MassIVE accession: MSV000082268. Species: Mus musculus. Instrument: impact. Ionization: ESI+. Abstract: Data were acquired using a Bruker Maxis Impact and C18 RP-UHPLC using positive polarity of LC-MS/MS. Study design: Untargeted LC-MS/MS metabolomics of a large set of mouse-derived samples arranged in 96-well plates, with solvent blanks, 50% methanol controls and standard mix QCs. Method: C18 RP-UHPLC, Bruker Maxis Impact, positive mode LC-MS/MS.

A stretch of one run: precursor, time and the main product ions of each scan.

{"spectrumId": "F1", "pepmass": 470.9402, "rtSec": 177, "mass": [70.065, 84.080, 86.095, 101.069, 105.064, 115.084, 128.104, 129.100, 130.083, 147.110, 169.130, 173.125, 174.128, 181.057, 183.145, 197.125, 198.120, 199.068, 201.119, 216.094, 216.130, 226.114, 227.117, 239.145, 240.130, 244.125, 257.156, 258.140, 275.167, 297.186, 303.124, 337.181, 355.192, 372.217, 373.220, 431.217], "intensity": [55, 75, 203, 46, 79, 106, 67, 419, 65, 74, 127, 999, 115, 42, 37, 75, 208, 46, 157, 229, 236, 364, 44, 38, 57, 50, 182, 280, 159, 43, 78, 168, 39, 793, 157, 45]}

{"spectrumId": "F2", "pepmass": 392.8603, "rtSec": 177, "mass": [70.065, 84.080, 110.069, 111.072, 115.085, 120.079, 129.100, 130.102, 136.073, 139.120, 147.110, 155.089, 165.052, 168.110, 181.130, 182.077, 182.108, 184.105, 217.129, 226.125, 226.150, 227.155, 231.119, 240.124, 244.162, 245.124, 248.146, 249.128, 266.156, 274.148, 293.144, 310.170, 313.181, 341.176, 377.186, 378.189], "intensity": [130, 198, 999, 53, 41, 112, 797, 52, 190, 50, 45, 90, 70, 77, 49, 38, 84, 58, 135, 91, 295, 35, 44, 100, 51, 42, 89, 72, 195, 100, 83, 268, 70, 89, 208, 47]}

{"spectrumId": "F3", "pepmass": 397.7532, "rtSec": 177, "mass": [70.065, 72.080, 84.043, 84.079, 86.095, 101.070, 110.070, 115.084, 120.078, 129.100, 130.047, 136.072, 144.099, 161.125, 169.130, 170.132, 171.109, 185.162, 197.126, 198.120, 217.127, 226.114, 227.119, 239.147, 240.131, 241.127, 255.131, 271.171, 272.156, 273.158, 289.181, 300.152, 351.194, 369.206, 386.232, 387.235], "intensity": [301, 157, 146, 155, 380, 59, 139, 329, 124, 363, 116, 92, 339, 214, 653, 77, 138, 475, 250, 448, 81, 669, 90, 127, 105, 62, 77, 647, 845, 112, 307, 85, 320, 66, 999, 208]}

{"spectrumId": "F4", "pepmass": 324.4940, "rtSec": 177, "mass": [70.065, 83.060, 86.095, 93.043, 103.052, 110.069, 111.072, 120.078, 121.081, 129.099, 136.072, 137.069, 138.063, 162.100, 166.058, 166.083, 189.107, 207.120, 208.123, 217.104, 234.131, 235.114, 236.116, 263.108, 290.149], "intensity": [36, 29, 41, 29, 72, 999, 72, 535, 63, 23, 21, 21, 36, 79, 112, 77, 22, 365, 37, 128, 22, 469, 59, 27, 25]}

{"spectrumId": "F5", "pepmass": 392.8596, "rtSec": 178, "mass": [70.065, 84.080, 110.069, 111.072, 120.078, 129.100, 130.103, 136.073, 139.120, 147.109, 155.089, 165.051, 168.110, 181.130, 182.078, 182.107, 184.105, 217.128, 226.126, 226.150, 231.118, 240.124, 244.160, 245.123, 248.146, 249.128, 266.156, 274.148, 293.144, 296.155, 310.170, 311.173, 313.181, 341.175, 377.186, 378.188], "intensity": [154, 210, 999, 64, 129, 808, 59, 195, 43, 39, 100, 66, 68, 43, 40, 79, 56, 124, 85, 256, 51, 91, 43, 35, 86, 63, 181, 78, 70, 37, 219, 36, 77, 94, 200, 43]}

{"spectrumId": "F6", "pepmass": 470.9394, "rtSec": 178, "mass": [70.065, 84.079, 86.095, 101.069, 105.064, 115.084, 128.105, 129.100, 130.083, 147.109, 169.130, 173.125, 174.128, 181.057, 188.099, 197.124, 198.120, 199.068, 201.119, 216.093, 216.130, 226.114, 227.117, 239.145, 240.130, 244.123, 257.156, 258.140, 259.143, 275.165, 303.123, 315.197, 337.180, 372.217, 373.219, 431.219], "intensity": [83, 83, 223, 41, 100, 118, 70, 417, 64, 75, 120, 999, 94, 50, 39, 65, 219, 49, 136, 240, 236, 354, 51, 45, 65, 44, 178, 272, 38, 139, 100, 41, 145, 709, 134, 38]}

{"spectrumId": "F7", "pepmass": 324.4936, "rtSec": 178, "mass": [70.064, 83.060, 86.095, 93.043, 103.052, 110.069, 111.072, 120.078, 121.081, 129.100, 138.063, 162.099, 166.058, 166.083, 189.107, 191.126, 207.120, 208.122, 217.104, 218.106, 223.148, 234.129, 235.114, 236.117, 244.115, 251.145, 290.150], "intensity": [37, 34, 49, 27, 75, 999, 57, 569, 40, 25, 39, 93, 123, 86, 20, 33, 360, 52, 148, 22, 22, 24, 473, 48, 22, 21, 24]}

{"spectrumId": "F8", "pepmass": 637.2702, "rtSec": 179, "mass": [70.065, 129.100, 141.098, 157.094, 166.083, 167.078, 169.094, 171.072, 185.089, 186.092, 189.083, 203.100, 217.078, 218.080, 235.103, 242.108, 253.113, 254.117, 256.124, 270.104, 288.114, 312.113, 314.135, 332.153, 350.164, 351.166, 352.166, 385.165, 421.200, 422.201, 454.185, 472.198, 637.269], "intensity": [54, 26, 64, 190, 42, 37, 81, 42, 399, 39, 135, 22, 511, 40, 36, 29, 321, 58, 47, 27, 182, 59, 23, 50, 999, 211, 24, 46, 141, 35, 30, 20, 57]}

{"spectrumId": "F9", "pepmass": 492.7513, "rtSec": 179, "mass": [70.065, 86.096, 101.068, 110.070, 120.079, 128.106, 129.099, 130.098, 136.072, 155.115, 157.094, 173.123, 183.110, 185.161, 200.135, 203.097, 226.150, 227.108, 229.198, 240.132, 244.133, 244.162, 251.066, 256.143, 265.081, 266.083, 266.120, 279.130, 284.133, 322.138, 355.190, 357.220, 366.158, 450.232, 464.243, 465.247], "intensity": [120, 239, 137, 335, 161, 108, 619, 117, 710, 349, 106, 398, 141, 189, 147, 116, 168, 236, 361, 113, 125, 122, 222, 108, 999, 211, 124, 174, 171, 145, 118, 108, 107, 143, 287, 145]}

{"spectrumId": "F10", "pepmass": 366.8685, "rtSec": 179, "mass": [70.065, 84.043, 84.080, 86.095, 104.051, 125.068, 127.084, 129.099, 130.063, 130.083, 130.102, 132.077, 147.109, 155.078, 159.088, 160.091, 170.057, 175.086, 180.109, 181.093, 187.082, 208.103, 209.088, 225.130, 226.149, 227.149, 244.160, 255.144, 256.139, 257.143, 272.170, 284.133, 285.137, 300.164, 354.206, 355.190], "intensity": [151, 48, 338, 75, 70, 292, 216, 999, 181, 93, 58, 54, 161, 72, 483, 56, 79, 65, 69, 128, 83, 104, 67, 54, 73, 47, 351, 54, 547, 89, 188, 539, 88, 49, 152, 251]}

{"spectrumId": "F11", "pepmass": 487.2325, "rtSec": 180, "mass": [70.065, 84.043, 84.079, 91.053, 101.069, 115.084, 119.046, 120.078, 129.100, 136.073, 137.076, 147.041, 165.051, 181.094, 182.078, 198.119, 202.082, 222.119, 226.114, 239.145, 240.129, 245.123, 247.102, 258.156, 275.097, 292.123, 293.109, 304.159, 310.134, 369.185, 387.194, 390.157, 391.162, 404.221, 407.184, 408.185], "intensity": [27, 23, 23, 37, 28, 37, 82, 54, 125, 999, 103, 102, 58, 132, 62, 44, 27, 25, 117, 65, 67, 30, 37, 27, 29, 119, 65, 23, 34, 37, 39, 120, 30, 54, 123, 27]}

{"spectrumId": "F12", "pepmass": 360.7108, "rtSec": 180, "mass": [70.064, 84.080, 86.095, 119.047, 123.042, 129.099, 130.102, 136.073, 165.050, 181.130, 182.078, 183.145, 185.162, 197.161, 210.156, 212.134, 227.134, 228.165, 229.151, 230.145, 231.148, 238.149, 254.143, 256.160, 267.172, 270.175, 279.128, 281.180, 294.175, 311.201, 325.216, 327.195, 329.211, 330.214, 341.248, 353.211], "intensity": [132, 152, 80, 34, 48, 999, 78, 239, 92, 77, 65, 59, 55, 47, 105, 82, 37, 39, 31, 348, 42, 41, 92, 200, 37, 79, 142, 44, 71, 127, 36, 34, 251, 40, 39, 37]}

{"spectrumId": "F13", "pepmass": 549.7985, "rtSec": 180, "mass": [84.079, 104.051, 125.069, 127.084, 129.100, 130.102, 147.109, 159.088, 175.086, 208.103, 226.151, 244.160, 245.163, 256.139, 257.142, 260.137, 272.170, 284.133, 285.136, 300.165, 354.206, 355.191, 356.194, 372.218, 384.715, 385.218, 397.215, 398.219, 414.243, 428.222, 448.762, 449.263, 485.297, 525.272, 526.273, 549.797], "intensity": [115, 32, 77, 236, 999, 76, 83, 66, 187, 33, 64, 341, 46, 296, 54, 81, 90, 558, 106, 46, 116, 202, 40, 65, 73, 33, 173, 50, 45, 53, 78, 45, 58, 151, 45, 79]}

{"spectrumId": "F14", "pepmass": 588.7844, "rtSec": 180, "mass": [70.064, 84.079, 110.069, 111.072, 115.085, 129.100, 130.101, 136.072, 155.089, 217.130, 226.150, 227.154, 240.126, 245.124, 248.144, 261.085, 266.155, 274.147, 298.149, 310.171, 311.175, 312.146, 320.159, 371.681, 372.181, 377.186, 395.196, 407.220, 408.223, 417.171, 420.207, 434.203, 498.247, 526.234, 527.228, 588.786], "intensity": [109, 113, 672, 65, 83, 999, 75, 77, 74, 147, 769, 131, 66, 71, 106, 74, 299, 97, 102, 310, 59, 103, 60, 116, 73, 209, 279, 386, 100, 60, 72, 62, 112, 199, 57, 398]}

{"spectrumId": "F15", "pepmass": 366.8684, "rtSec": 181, "mass": [70.064, 84.043, 84.079, 86.095, 104.051, 125.068, 127.084, 129.099, 130.062, 130.082, 130.102, 132.078, 144.077, 147.109, 155.078, 159.088, 160.091, 170.056, 175.086, 180.109, 181.093, 187.083, 208.103, 209.088, 225.130, 226.149, 227.148, 244.160, 255.143, 256.139, 257.142, 272.169, 284.133, 285.136, 354.205, 355.190], "intensity": [161, 56, 376, 88, 69, 269, 220, 999, 178, 100, 72, 49, 44, 165, 58, 467, 51, 67, 57, 61, 124, 82, 89, 60, 48, 63, 42, 294, 45, 487, 78, 151, 468, 75, 103, 192]}

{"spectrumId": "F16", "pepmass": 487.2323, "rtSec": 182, "mass": [70.064, 84.043, 84.079, 91.053, 101.069, 110.069, 115.084, 119.047, 120.078, 129.099, 136.073, 137.076, 147.041, 165.050, 181.093, 182.078, 198.119, 202.081, 226.113, 239.145, 240.129, 245.123, 247.102, 258.154, 275.097, 292.123, 293.108, 304.157, 310.131, 369.183, 387.196, 390.158, 391.161, 404.221, 407.184, 408.187], "intensity": [35, 24, 30, 40, 28, 29, 33, 78, 71, 150, 999, 92, 100, 43, 140, 60, 36, 23, 111, 58, 75, 30, 37, 32, 22, 120, 59, 22, 22, 32, 37, 103, 26, 57, 102, 25]}

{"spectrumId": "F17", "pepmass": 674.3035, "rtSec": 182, "mass": [70.065, 101.069, 171.072, 183.145, 184.148, 200.098, 201.083, 202.085, 211.140, 212.143, 218.109, 219.075, 219.111, 220.078, 228.166, 242.144, 247.069, 248.071, 311.200, 316.125, 326.109, 331.190, 339.195, 340.197, 344.120, 345.123, 411.214, 412.217, 428.241, 429.244, 430.245, 454.220, 457.202, 458.205, 585.258, 674.302], "intensity": [71, 58, 126, 695, 82, 451, 452, 41, 404, 53, 690, 285, 69, 29, 105, 83, 359, 37, 39, 29, 34, 94, 603, 129, 486, 86, 134, 29, 999, 238, 33, 47, 118, 31, 60, 49]}

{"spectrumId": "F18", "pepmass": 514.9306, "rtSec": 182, "mass": [84.079, 86.095, 129.099, 130.047, 136.073, 137.076, 147.072, 165.051, 171.109, 182.077, 193.093, 239.098, 249.154, 250.158, 277.148, 299.202, 334.169, 352.178, 362.163], "intensity": [21, 70, 45, 66, 999, 95, 42, 37, 26, 163, 64, 135, 431, 65, 94, 34, 28, 27, 30]}

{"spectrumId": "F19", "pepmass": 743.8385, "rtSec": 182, "mass": [86.095, 129.100, 147.110, 157.058, 167.079, 175.068, 183.144, 184.104, 195.071, 203.063, 211.139, 212.098, 213.101, 244.159, 264.129, 288.149, 309.149, 316.143, 325.180, 363.182, 413.192, 477.220, 480.724, 481.226, 481.728, 527.234, 537.744, 586.270, 586.772, 587.272, 587.774, 606.261, 642.811, 643.318, 693.287, 743.835], "intensity": [231, 67, 76, 58, 196, 92, 147, 314, 88, 203, 54, 999, 133, 156, 53, 57, 74, 170, 63, 74, 87, 100, 298, 176, 70, 59, 82, 984, 661, 236, 58, 69, 118, 61, 77, 89]}

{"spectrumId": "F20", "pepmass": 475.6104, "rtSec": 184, "mass": [70.064, 84.079, 86.096, 101.069, 105.064, 115.084, 128.104, 129.099, 144.097, 161.125, 169.130, 171.110, 173.124, 174.127, 181.058, 183.143, 197.125, 198.082, 198.119, 199.068, 201.119, 216.092, 216.129, 226.113, 227.117, 271.170, 272.154, 273.159, 289.180, 297.185, 300.147, 303.123, 351.193, 369.204, 386.231, 387.232], "intensity": [59, 99, 264, 53, 97, 149, 83, 459, 148, 134, 129, 50, 999, 104, 44, 50, 82, 45, 212, 57, 180, 225, 253, 385, 70, 200, 348, 66, 121, 62, 46, 76, 162, 52, 654, 157]}

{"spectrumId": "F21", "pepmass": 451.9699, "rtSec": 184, "mass": [70.065, 84.043, 84.080, 102.053, 104.051, 110.069, 115.084, 120.078, 127.084, 129.099, 130.065, 130.102, 136.072, 141.099, 155.079, 173.088, 175.086, 183.074, 201.083, 203.079, 217.128, 226.150, 227.151, 231.119, 266.155, 293.144, 310.169, 311.173, 314.109, 338.192, 345.197, 363.204, 373.712, 377.186, 400.221, 407.219], "intensity": [144, 100, 185, 107, 262, 258, 55, 134, 149, 999, 64, 71, 141, 49, 273, 140, 245, 55, 55, 82, 111, 542, 79, 296, 214, 73, 246, 60, 142, 102, 64, 51, 50, 72, 50, 187]}

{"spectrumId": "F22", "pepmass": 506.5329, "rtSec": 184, "mass": [70.065, 84.079, 86.094, 101.068, 105.064, 115.083, 129.099, 130.101, 136.073, 169.130, 175.115, 181.129, 198.120, 216.093, 216.129, 217.131, 226.114, 233.125, 239.142, 240.129, 243.138, 268.136, 269.120, 286.144, 303.121, 303.174, 337.181, 354.205, 356.186, 366.172, 383.196, 400.221, 401.223, 407.232, 425.242, 431.214], "intensity": [337, 184, 182, 127, 210, 296, 999, 107, 158, 226, 308, 100, 380, 425, 449, 113, 598, 152, 177, 194, 148, 125, 99, 240, 162, 134, 115, 135, 124, 107, 508, 737, 167, 104, 220, 136]}

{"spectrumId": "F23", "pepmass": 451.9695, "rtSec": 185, "mass": [70.065, 84.044, 84.079, 102.052, 104.050, 110.069, 115.084, 120.078, 127.083, 129.099, 130.065, 130.101, 136.072, 141.098, 155.079, 165.050, 173.088, 175.086, 183.073, 186.122, 203.081, 217.129, 226.150, 227.152, 231.119, 244.159, 266.155, 293.144, 310.169, 311.172, 314.109, 338.192, 345.196, 363.205, 377.186, 407.220], "intensity": [171, 100, 204, 87, 291, 283, 50, 150, 189, 999, 73, 71, 162, 57, 266, 63, 130, 236, 50, 53, 75, 109, 513, 60, 310, 49, 202, 72, 247, 57, 132, 89, 62, 61, 66, 181]}

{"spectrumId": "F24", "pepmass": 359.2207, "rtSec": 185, "mass": [70.064, 84.043, 84.080, 86.095, 87.054, 98.022, 103.052, 104.051, 110.021, 110.068, 113.105, 120.078, 127.083, 129.099, 132.099, 138.088, 141.099, 155.079, 155.114, 156.117, 166.082, 171.108, 175.084, 183.108, 200.135, 201.137, 226.150, 228.130, 231.119, 245.180, 255.164, 266.155, 279.164, 283.159, 310.169, 325.168], "intensity": [76, 72, 125, 529, 61, 70, 51, 82, 84, 132, 73, 208, 66, 269, 183, 192, 535, 92, 767, 60, 142, 73, 62, 502, 999, 93, 62, 50, 107, 59, 48, 63, 45, 52, 50, 86]}

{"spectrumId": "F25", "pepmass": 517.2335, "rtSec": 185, "mass": [70.064, 84.043, 102.053, 120.078, 129.099, 130.047, 136.072, 147.072, 148.075, 169.130, 170.041, 170.133, 171.071, 181.094, 197.124, 198.124, 199.066, 199.103, 209.086, 216.092, 217.077, 217.128, 221.122, 226.149, 231.098, 234.103, 245.123, 249.119, 326.164, 327.164, 328.157, 346.169, 423.213, 439.187, 457.198, 475.205], "intensity": [143, 182, 188, 465, 174, 880, 169, 845, 76, 999, 99, 76, 90, 101, 725, 105, 231, 92, 160, 100, 350, 459, 86, 85, 154, 495, 354, 80, 619, 174, 324, 216, 271, 80, 111, 163]}

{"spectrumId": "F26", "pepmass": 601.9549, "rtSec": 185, "mass": [70.064, 84.043, 84.079, 102.053, 104.051, 110.069, 115.084, 120.078, 127.083, 129.099, 130.103, 136.073, 155.078, 165.052, 173.088, 175.087, 182.076, 183.074, 201.082, 203.080, 217.128, 226.150, 227.153, 231.118, 245.123, 266.155, 310.168, 314.110, 332.120, 407.220, 408.223, 491.298, 595.952, 596.283, 596.619, 600.299], "intensity": [108, 85, 123, 151, 260, 127, 77, 70, 84, 999, 92, 213, 290, 72, 630, 144, 83, 97, 420, 158, 143, 965, 138, 195, 93, 190, 221, 255, 111, 437, 83, 65, 115, 141, 79, 67]}

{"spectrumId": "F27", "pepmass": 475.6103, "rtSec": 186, "mass": [70.064, 84.079, 86.095, 104.051, 110.066, 115.085, 120.078, 129.098, 133.057, 136.071, 159.057, 159.087, 169.130, 171.072, 172.075, 173.124, 181.093, 183.143, 198.088, 198.120, 201.119, 216.093, 219.075, 220.077, 226.114, 227.120, 229.149, 230.151, 264.115, 271.171, 272.155, 320.713, 386.228, 387.229, 391.156, 439.184], "intensity": [115, 44, 77, 54, 48, 28, 41, 128, 36, 71, 29, 25, 32, 243, 27, 119, 34, 66, 54, 40, 44, 35, 207, 41, 45, 27, 999, 146, 29, 29, 51, 37, 70, 30, 84, 34]}

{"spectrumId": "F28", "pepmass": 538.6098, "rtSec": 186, "mass": [70.065, 84.043, 84.080, 90.053, 101.069, 116.068, 129.099, 136.073, 155.078, 155.114, 181.129, 182.125, 183.110, 183.145, 200.099, 200.135, 201.083, 218.109, 226.114, 233.124, 249.122, 261.118, 271.207, 281.192, 282.176, 299.133, 299.202, 300.204, 327.128, 365.186, 396.253, 480.211, 497.237, 498.241, 528.274, 528.776], "intensity": [218, 282, 377, 117, 250, 112, 837, 999, 124, 175, 166, 167, 150, 428, 667, 272, 636, 183, 157, 395, 150, 185, 214, 346, 203, 444, 757, 161, 172, 108, 276, 295, 412, 121, 389, 267]}

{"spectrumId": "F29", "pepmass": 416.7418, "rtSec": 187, "mass": [70.065, 84.079, 86.095, 110.068, 115.084, 120.078, 127.086, 129.098, 130.085, 132.100, 136.072, 139.083, 147.108, 155.077, 155.115, 157.129, 172.111, 181.131, 183.147, 197.160, 198.119, 209.087, 214.186, 217.132, 226.114, 226.148, 246.117, 247.104, 260.192, 264.131, 274.112, 324.682, 337.144, 339.195, 389.178, 400.246], "intensity": [125, 537, 732, 116, 211, 138, 176, 999, 128, 176, 454, 153, 203, 145, 125, 456, 281, 117, 97, 357, 290, 217, 121, 341, 981, 100, 103, 158, 163, 234, 94, 110, 118, 106, 175, 136]}

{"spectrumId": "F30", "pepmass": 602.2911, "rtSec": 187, "mass": [86.095, 87.054, 102.053, 157.058, 171.073, 183.109, 185.052, 199.067, 200.135, 201.138, 216.093, 226.078, 227.062, 228.130, 243.103, 244.088, 245.091, 245.181, 294.138, 322.133, 323.092, 324.077, 330.133, 339.160, 340.121, 341.103, 358.128, 359.128, 359.222, 367.153, 407.221, 426.190, 443.215, 471.210, 472.208, 585.277], "intensity": [51, 65, 56, 51, 39, 57, 38, 114, 326, 37, 348, 196, 98, 199, 44, 999, 115, 55, 54, 81, 64, 94, 36, 82, 59, 169, 751, 149, 51, 54, 40, 51, 81, 233, 63, 63]}

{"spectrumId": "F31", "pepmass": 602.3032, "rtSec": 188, "mass": [86.095, 87.054, 102.053, 157.058, 171.073, 181.058, 183.109, 185.052, 199.068, 200.136, 209.052, 216.094, 217.096, 226.078, 227.063, 228.130, 243.104, 244.088, 245.091, 245.182, 294.139, 322.133, 323.093, 324.078, 339.160, 340.121, 341.104, 358.129, 359.129, 359.222, 367.155, 426.191, 443.218, 471.212, 472.210, 585.279], "intensity": [69, 82, 74, 63, 48, 50, 66, 43, 125, 374, 37, 402, 39, 228, 120, 179, 54, 999, 119, 62, 68, 87, 74, 100, 78, 68, 172, 736, 135, 49, 55, 50, 65, 200, 52, 53]}

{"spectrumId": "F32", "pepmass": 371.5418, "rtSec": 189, "mass": [70.065, 84.043, 84.080, 86.095, 104.051, 125.069, 127.084, 129.100, 130.063, 130.103, 132.078, 144.099, 155.078, 159.088, 160.092, 161.126, 170.057, 175.087, 180.109, 181.094, 187.084, 208.104, 209.090, 225.130, 226.149, 255.144, 256.140, 257.143, 258.176, 259.180, 272.170, 284.134, 285.137, 300.164, 368.223, 369.208], "intensity": [118, 41, 330, 85, 65, 263, 231, 999, 170, 75, 60, 243, 61, 450, 47, 257, 60, 70, 77, 134, 84, 140, 57, 49, 59, 53, 521, 88, 453, 55, 187, 534, 87, 39, 115, 223]}

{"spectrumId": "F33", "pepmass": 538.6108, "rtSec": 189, "mass": [70.065, 84.043, 84.079, 86.096, 116.068, 129.100, 130.048, 136.073, 147.073, 169.129, 171.110, 175.087, 183.110, 183.145, 197.125, 199.105, 200.099, 200.134, 201.082, 203.081, 211.140, 215.135, 226.114, 227.097, 233.124, 249.120, 260.155, 261.117, 299.133, 299.204, 300.135, 327.130, 330.198, 427.248, 497.234, 528.278], "intensity": [177, 130, 187, 269, 97, 387, 229, 999, 169, 114, 101, 127, 103, 294, 126, 97, 209, 90, 193, 185, 222, 181, 81, 95, 112, 97, 82, 91, 703, 217, 87, 217, 130, 383, 85, 113]}

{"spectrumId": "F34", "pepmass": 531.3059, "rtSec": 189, "mass": [70.065, 72.081, 86.095, 115.084, 129.100, 169.130, 170.134, 175.116, 185.161, 186.165, 197.125, 198.121, 213.156, 226.115, 227.117, 233.124, 239.146, 240.130, 243.141, 261.119, 286.146, 311.171, 328.192, 340.192, 354.208, 356.186, 366.171, 383.197, 384.200, 400.223, 401.225, 407.232, 425.243, 426.246, 496.315, 524.310], "intensity": [269, 133, 242, 280, 283, 999, 96, 305, 776, 97, 313, 385, 187, 870, 113, 243, 205, 213, 179, 129, 163, 88, 81, 78, 290, 189, 113, 714, 143, 638, 132, 138, 390, 92, 107, 230]}

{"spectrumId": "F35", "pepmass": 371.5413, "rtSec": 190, "mass": [70.065, 84.043, 84.080, 86.095, 104.052, 110.068, 120.078, 125.069, 127.084, 129.100, 130.063, 130.104, 132.078, 144.099, 155.080, 159.089, 160.093, 161.126, 170.055, 175.086, 180.108, 181.093, 187.084, 208.103, 225.132, 226.149, 227.150, 256.140, 257.141, 258.176, 259.181, 272.171, 284.134, 285.137, 368.223, 369.208], "intensity": [167, 67, 373, 108, 78, 39, 89, 287, 240, 999, 166, 83, 47, 235, 53, 502, 52, 246, 68, 70, 61, 111, 63, 119, 52, 48, 47, 536, 74, 457, 72, 151, 471, 55, 120, 197]}

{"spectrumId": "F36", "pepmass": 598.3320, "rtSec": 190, "mass": [70.065, 72.081, 86.096, 129.100, 141.063, 158.089, 159.092, 171.109, 175.115, 181.094, 183.146, 184.148, 186.084, 187.087, 199.104, 211.140, 215.135, 216.094, 226.114, 228.131, 244.089, 244.125, 257.155, 267.141, 268.126, 272.130, 285.151, 286.154, 294.176, 300.673, 312.186, 351.196, 358.129, 456.260, 456.763, 583.308], "intensity": [56, 39, 38, 50, 143, 777, 67, 44, 86, 48, 330, 41, 999, 84, 77, 166, 41, 41, 213, 45, 116, 87, 42, 65, 112, 73, 479, 91, 51, 37, 159, 38, 74, 178, 119, 89]}

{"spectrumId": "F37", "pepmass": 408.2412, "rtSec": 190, "mass": [70.065, 84.043, 84.080, 86.095, 87.098, 102.054, 110.069, 115.085, 120.079, 129.100, 130.084, 136.073, 140.067, 147.112, 148.056, 157.096, 165.052, 167.079, 169.130, 182.078, 185.089, 195.073, 197.125, 199.176, 200.180, 203.100, 226.152, 227.171, 231.095, 231.118, 240.131, 254.120, 266.157, 295.160, 310.172, 326.162], "intensity": [147, 106, 281, 999, 70, 125, 128, 52, 433, 668, 141, 279, 95, 57, 60, 58, 166, 65, 160, 170, 108, 98, 147, 532, 67, 117, 95, 72, 138, 141, 75, 78, 61, 118, 64, 70]}

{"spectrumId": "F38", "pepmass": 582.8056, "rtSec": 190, "mass": [70.065, 86.095, 130.047, 136.072, 147.073, 148.075, 167.078, 184.105, 185.088, 199.176, 227.099, 227.170, 228.129, 244.125, 245.128, 282.139, 288.114, 292.123, 296.120, 314.129, 341.212, 383.184, 385.164, 386.167, 393.169, 411.180, 412.183, 454.221, 455.224, 456.236, 482.216, 483.219, 484.228, 553.286, 554.290, 581.281], "intensity": [46, 57, 81, 43, 324, 27, 21, 25, 26, 96, 90, 94, 24, 999, 129, 47, 22, 30, 26, 61, 43, 38, 91, 25, 32, 161, 34, 100, 27, 22, 253, 69, 34, 96, 31, 175]}

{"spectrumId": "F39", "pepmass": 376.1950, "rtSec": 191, "mass": [70.065, 84.044, 84.080, 86.095, 101.069, 102.054, 110.069, 111.072, 120.079, 129.100, 131.115, 136.073, 166.058, 166.083, 176.115, 181.058, 197.124, 198.084, 207.147, 209.089, 215.136, 221.135, 223.152, 224.172, 226.078, 226.114, 234.119, 235.114, 244.124, 251.146, 263.134, 264.136, 337.145, 339.196, 354.171, 364.169], "intensity": [210, 480, 232, 404, 74, 111, 999, 67, 257, 763, 57, 59, 146, 62, 237, 116, 378, 87, 63, 106, 80, 72, 72, 62, 93, 184, 88, 104, 117, 112, 533, 88, 87, 59, 83, 76]}

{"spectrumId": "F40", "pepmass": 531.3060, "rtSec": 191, "mass": [70.065, 72.081, 86.096, 115.085, 129.100, 136.073, 169.130, 170.134, 175.115, 185.161, 186.165, 197.124, 198.121, 213.155, 226.114, 227.117, 233.124, 239.146, 240.131, 243.139, 261.117, 286.145, 328.191, 330.671, 354.207, 356.186, 366.172, 383.197, 384.198, 400.222, 401.224, 407.233, 425.243, 426.244, 496.317, 524.308], "intensity": [247, 147, 238, 316, 367, 106, 999, 124, 320, 806, 92, 318, 372, 222, 897, 102, 288, 207, 232, 212, 141, 182, 99, 103, 300, 203, 118, 737, 148, 671, 165, 148, 404, 98, 113, 228]}
